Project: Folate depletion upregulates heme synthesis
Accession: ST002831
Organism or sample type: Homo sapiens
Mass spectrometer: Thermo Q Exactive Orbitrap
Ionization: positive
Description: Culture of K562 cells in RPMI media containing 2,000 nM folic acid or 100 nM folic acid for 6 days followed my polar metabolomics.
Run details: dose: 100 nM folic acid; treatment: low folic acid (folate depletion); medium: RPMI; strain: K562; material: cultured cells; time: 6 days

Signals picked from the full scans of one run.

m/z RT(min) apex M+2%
209.056 7.45 1.6e5 -
878.486 7.45 1.6e5 -
355.106 7.45 1.4e5 -
316.114 7.45 1.1e5 -
279.159 7.45 1.1e5 -
237.077 7.45 1.0e5 -
308.091 7.48 9.5e5 -
330.073 7.48 6.6e5 -
251.008 7.48 3.4e5 -
331.077 7.48 2.9e5 -
294.082 7.48 2.8e5 -
127.076 7.48 2.4e5 -
182.073 7.48 2.4e5 -
118.065 7.48 1.9e5 -
272.088 7.48 1.7e5 -
249.097 7.48 1.7e5 -
292.034 7.48 1.7e5 -
265.010 7.48 1.6e5 -
314.050 7.48 1.5e5 -
233.077 7.48 1.4e5 -
137.060 7.48 1.4e5 -
438.118 7.48 1.3e5 -
163.006 7.48 1.3e5 -
360.093 7.48 1.3e5 -
286.056 7.48 1.3e5 -
663.454 7.48 1.3e5 -
420.114 7.48 1.2e5 -
132.102 7.48 1.2e5 -
297.108 7.48 1.2e5 -
182.092 7.48 1.2e5 -
734.570 7.48 1.0e5 -
228.098 7.48 9.7e4 -
273.108 7.52 1.1e6 -
174.085 7.52 1.1e6 -
145.100 7.52 1.0e6 -
424.139 7.52 9.2e5 -
188.102 7.52 8.0e5 -
334.077 7.52 5.8e5 -
312.083 7.52 4.4e5 -
238.073 7.52 4.1e5 -
130.068 7.52 3.8e5 -
121.065 7.52 3.3e5 -
191.105 7.52 3.0e5 -
142.096 7.52 2.4e5 -
364.117 7.52 2.2e5 -
243.028 7.52 2.2e5 -
250.164 7.52 2.2e5 -
91.054 7.52 1.8e5 -
141.066 7.52 1.8e5 -
328.124 7.52 1.8e5 -
305.051 7.52 1.7e5 -
183.078 7.52 1.5e5 -
186.008 7.52 1.5e5 -
290.135 7.52 1.5e5 -
533.162 7.52 1.5e5 -
446.121 7.52 1.3e5 -
208.082 7.52 1.1e5 -
229.155 7.56 1.4e6 -
354.103 7.56 1.1e6 -
374.070 7.56 7.3e5 -
369.114 7.56 5.9e5 -
243.098 7.56 5.5e5 -
343.234 7.56 5.1e5 -
316.066 7.56 4.8e5 -
190.071 7.56 4.4e5 -
139.050 7.56 3.8e5 -
263.124 7.56 3.1e5 -
245.113 7.56 2.4e5 -
394.098 7.56 2.1e5 -
878.319 7.56 1.7e5 -
197.053 7.56 1.6e5 -
227.103 7.56 1.4e5 -
342.103 7.56 1.3e5 -
322.077 7.56 1.2e5 -
206.066 7.56 1.1e5 -
324.093 7.56 1.0e5 -
382.098 7.56 9.9e4 -
191.111 7.56 9.8e4 -
283.093 7.56 9.6e4 -
157.061 7.59 1.4e6 -
376.086 7.59 4.6e5 -
330.093 7.59 2.5e5 -
301.053 7.59 2.2e5 -
264.012 7.59 2.1e5 -
315.119 7.59 1.7e5 -
172.121 7.59 1.4e5 -
246.061 7.59 1.4e5 -
301.103 7.59 1.3e5 -
878.152 7.59 1.1e5 -
762.591 7.59 1.1e5 -
278.087 7.59 9.8e4 -
271.045 7.63 7.7e5 -
317.098 7.63 3.4e5 -
213.040 7.63 3.3e5 -
296.098 7.63 3.0e5 -
153.066 7.63 2.7e5 -
236.077 7.63 2.5e5 -
393.093 7.63 1.9e5 -
397.146 7.63 1.7e5 -
285.072 7.63 1.6e5 -
